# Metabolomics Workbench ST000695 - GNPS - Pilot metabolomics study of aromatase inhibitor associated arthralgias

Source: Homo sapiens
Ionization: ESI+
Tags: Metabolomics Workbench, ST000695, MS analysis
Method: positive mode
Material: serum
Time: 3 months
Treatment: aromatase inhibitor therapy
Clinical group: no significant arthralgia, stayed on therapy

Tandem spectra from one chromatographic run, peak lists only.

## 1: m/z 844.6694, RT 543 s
116.9682 52
184.0727 448
195.0361 986
632.6142 48
672.6425 45
711.3875 59
784.6075 92
786.6008 999

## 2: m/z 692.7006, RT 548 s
59.0630 117
301.2826 7
324.2337 17
328.9429 7
347.1853 8
348.1668 10
348.1798 14
369.3535 6
404.2507 25
459.2947 20
460.3016 22
498.3412 7
581.2314 7
595.2443 25
595.5152 25
616.6445 8
632.3938 5
634.6404 32
634.6691 8
639.4210 23
656.6749 5
657.4169 16
657.4437 8
657.5594 8
657.6564 11
674.6112 13
674.6518 27
674.6735 11
675.5719 21
692.7040 999

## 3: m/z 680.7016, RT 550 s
369.3543 48
439.2039 58
495.2654 235
551.3267 272
607.3913 364
663.4533 999
680.7000 344

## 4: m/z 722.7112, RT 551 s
59.0629 116
264.2698 11
280.2609 5
326.2354 5
369.3548 20
423.3388 9
425.3668 17
449.3583 16
451.3718 10
507.4406 6
575.5010 9
579.3525 12
581.5337 8
623.6453 7
646.6509 31
651.4510 6
651.4781 6
687.4776 34
704.6913 50
705.5017 63
722.7133 999

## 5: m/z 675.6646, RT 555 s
360.3524 447
640.6283 999
675.6647 156

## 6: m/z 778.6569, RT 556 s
221.0483 121
237.0446 55
461.2925 34
473.3302 197
479.3062 34
489.3226 32
491.3399 106
640.6241 33
696.5956 178
725.6089 63
731.5841 34
743.6206 794
760.6493 34
760.7359 36
761.6278 192
778.6606 999

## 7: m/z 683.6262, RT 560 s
147.1171 6
244.2120 8
367.3356 11
368.3380 22
369.3505 103
370.3535 130
648.5458 6
648.5848 41
666.4745 17
666.5905 6
680.6181 24
680.6506 7
683.6288 999

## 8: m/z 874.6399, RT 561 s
217.0183 458
680.6207 999
874.6513 786

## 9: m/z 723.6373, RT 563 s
59.0629 105
195.0364 10
253.0888 5
264.2737 6
292.3012 7
335.2221 22
339.2940 8
378.2527 7
423.3736 7
495.2458 6
579.3513 6
580.3504 6
608.5579 6
636.6349 9
660.6631 67
663.4335 9
663.4593 30
665.4052 9
678.6749 46
688.4792 60
688.6338 47
705.4935 7
705.6738 14
705.7119 27
706.4978 64
706.6486 11
723.6373 999

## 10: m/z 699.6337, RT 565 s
59.0618 92
120.9721 29
217.0243 47
367.3425 83
398.3304 35
398.3515 17
426.3589 54
440.3654 36
454.4012 37
468.4051 56
505.4258 130
579.5234 160
579.5444 237
601.5130 192
601.5361 177
639.3500 66
682.5406 38
699.6430 999

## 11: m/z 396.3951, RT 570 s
59.0633 999
71.0885 61
87.0467 45
101.0592 219
149.0236 868
250.1882 76
261.1535 155
295.1900 124
325.2211 130
333.2319 66
351.2430 67
361.2117 171
379.2101 332
379.2519 432
379.2767 47
396.3974 439

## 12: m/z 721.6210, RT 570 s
59.0634 108
721.6204 999

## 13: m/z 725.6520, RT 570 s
59.0627 114
60.0544 16
195.0343 18
628.4818 26
628.5048 40
707.7032 126
707.7286 21
708.5673 14
725.6508 999

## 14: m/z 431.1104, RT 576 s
116.9685 129
195.0355 560
237.0816 999
431.1097 94

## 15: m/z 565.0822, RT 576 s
195.0366 232
310.9902 57
329.0066 136
353.0485 45
371.0546 999

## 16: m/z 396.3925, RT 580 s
55.0589 94
59.0632 999
101.0603 247
149.0232 799
217.1440 61
249.0787 89
261.1560 88
295.1958 63
343.2350 119
361.2237 110
379.2115 194
379.2268 69
379.2498 187
396.3878 519

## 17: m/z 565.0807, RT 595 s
195.0357 178
310.9947 44
329.0067 103
371.0542 999
565.0869 109

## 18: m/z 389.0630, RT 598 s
116.9686 283
134.9794 44
195.0370 999
371.0558 205
389.0665 61

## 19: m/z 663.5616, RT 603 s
161.1307 57
215.1790 44
369.3488 999
439.2115 94
469.3054 97
495.2590 471
551.3304 652
556.2460 70
607.3750 257
607.3995 404

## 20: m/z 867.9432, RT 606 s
184.0726 131
551.5048 365
552.5019 292
552.5185 81
563.7932 542
563.8150 74
564.8002 665
565.8048 263
566.5375 82
568.5231 82
577.5160 183
578.5198 341
579.5214 566
579.5465 183
580.5302 999
593.4996 135
594.5046 185
594.5283 303
596.5829 84
603.5266 85
610.8889 102
611.8803 564
612.8882 333
622.5828 69
807.6022 118
809.5930 79
810.6151 79
850.6777 81
850.7363 202
850.7795 222
850.8053 81

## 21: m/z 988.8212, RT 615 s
573.4871 43
575.5025 174
599.4998 152
601.5235 59
903.7494 267
911.6741 49
928.7042 285
929.6656 60
971.6853 895
988.8224 999

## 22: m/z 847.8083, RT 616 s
547.4724 308
548.4757 569
549.4871 537
550.4908 999
551.5029 81
552.5051 141
573.4876 419
574.4908 927
575.5027 352
576.5059 783
577.5159 54
578.5208 116
601.5173 205
602.5219 511
604.5364 70
812.7176 52
830.7297 245

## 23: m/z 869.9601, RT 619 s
184.0718 94
233.2052 53
243.2170 81
250.2516 82
535.4659 546
535.4935 67
538.5736 120
546.5851 40
548.4675 40
549.4799 716
561.4921 853
563.5063 520
570.5663 124
571.4732 69
571.4921 83
572.5650 606
572.5827 999
573.4844 165
575.4971 981
577.5202 83
589.5171 210
596.5291 127
597.4921 127
599.5223 42
601.9091 127
603.5404 467
811.5875 98
811.6228 377
811.6534 213
851.8260 50
852.8303 706

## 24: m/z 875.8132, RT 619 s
574.4899 166
575.4977 424
576.5051 771
577.5111 999
578.5156 899
579.5259 242
580.5259 183
599.5029 64
600.5056 323
601.5104 705
602.5144 715
603.5250 182
604.5280 181
840.7438 78
858.7535 716

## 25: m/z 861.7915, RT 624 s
339.2883 50
561.4854 382
562.4904 740
563.5034 506
564.5042 999
566.5267 81
573.4880 63
574.4905 127
575.5032 228
576.5050 479
578.5217 68
587.5023 217
588.5051 482
589.5195 109
590.5208 255
601.5173 250
602.5200 648
603.5339 139
604.5376 326
826.7358 52
843.8354 253
844.7441 205

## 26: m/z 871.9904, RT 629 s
250.2546 95
252.2657 110
263.2292 48
550.5007 55
572.5034 42
572.5720 999
573.4871 387
574.4907 176
574.5922 335
575.5015 554
576.5079 92
576.5323 42
577.5137 71
597.4941 72
598.5831 108
599.5031 526
600.4837 43
600.5070 101
600.6204 234
601.5061 72
602.5224 43
605.5575 43
813.6121 75
813.6698 67
836.7133 149
854.7256 305
854.7723 86
854.8065 47
854.8305 215
855.7301 108
855.7513 86

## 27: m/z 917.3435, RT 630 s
611.8807 96
612.8857 923
613.8930 608
614.8942 60
917.3455 999

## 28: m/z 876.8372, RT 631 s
575.5032 270
576.5076 820
577.5125 999
578.5229 719
579.5258 763
601.5206 213
602.5231 789
603.5267 990
604.5398 94
605.5424 119
841.7520 43
859.7668 249
873.9813 45

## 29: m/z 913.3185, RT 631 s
264.2704 27
591.5342 41
592.5366 33
607.8478 16
608.8627 208
609.8663 253
610.8710 219
611.8785 145
612.8832 82
613.5217 14
613.8886 37
614.6216 18
625.5169 11
626.5228 13
894.8668 88
895.7768 16
895.8644 47
896.7842 15
905.7548 57
913.3214 999

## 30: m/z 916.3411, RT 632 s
59.0635 22
610.8748 43
611.8795 470
612.8857 434
613.8910 156
916.3394 999

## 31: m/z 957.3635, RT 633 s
59.0638 63
100.1146 22
603.5261 8
669.5637 7
940.7776 8
940.8119 8
940.8339 8
955.8215 5
957.3665 999

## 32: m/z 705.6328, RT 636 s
59.0627 323
135.1145 86
161.1348 144
163.1489 100
184.0755 57
195.0363 136
217.1895 87
243.2116 188
257.2256 79
259.2437 99
287.2723 121
313.2934 152
326.2335 40
369.3523 992
369.9604 57
651.4614 56
687.4741 148
705.6256 999

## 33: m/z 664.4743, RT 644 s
243.2098 41
367.3407 82
369.3522 999
584.4910 43
611.3698 44
629.3882 89
629.5337 44
647.4498 45
647.5285 53
647.5543 112
664.4662 51

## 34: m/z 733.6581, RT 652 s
59.0626 249
184.0736 21
195.0346 35
416.1902 13
539.4048 14
715.5731 12
716.5116 42
733.6587 999

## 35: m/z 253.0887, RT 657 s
59.0630 408
116.9683 652
134.9783 63
195.0367 999
253.0903 102

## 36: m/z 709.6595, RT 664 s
59.0632 359
195.0351 65
237.0816 17
406.2297 14
410.3805 15
496.2890 21
638.4120 38
649.5690 15
656.4229 37
664.4659 34
674.4370 25
674.6160 22
691.6772 32
692.3335 24
692.4449 32
709.6614 999

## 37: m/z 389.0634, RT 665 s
116.9682 255
195.0364 999
371.0549 213
389.0656 76

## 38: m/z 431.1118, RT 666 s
116.9681 140
195.0361 664
237.0831 999
431.1111 100

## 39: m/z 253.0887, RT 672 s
59.0631 423
116.9683 722
134.9781 58
195.0366 999
253.0909 108

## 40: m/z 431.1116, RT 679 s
116.9677 157
195.0365 652
237.0832 999
431.1133 108
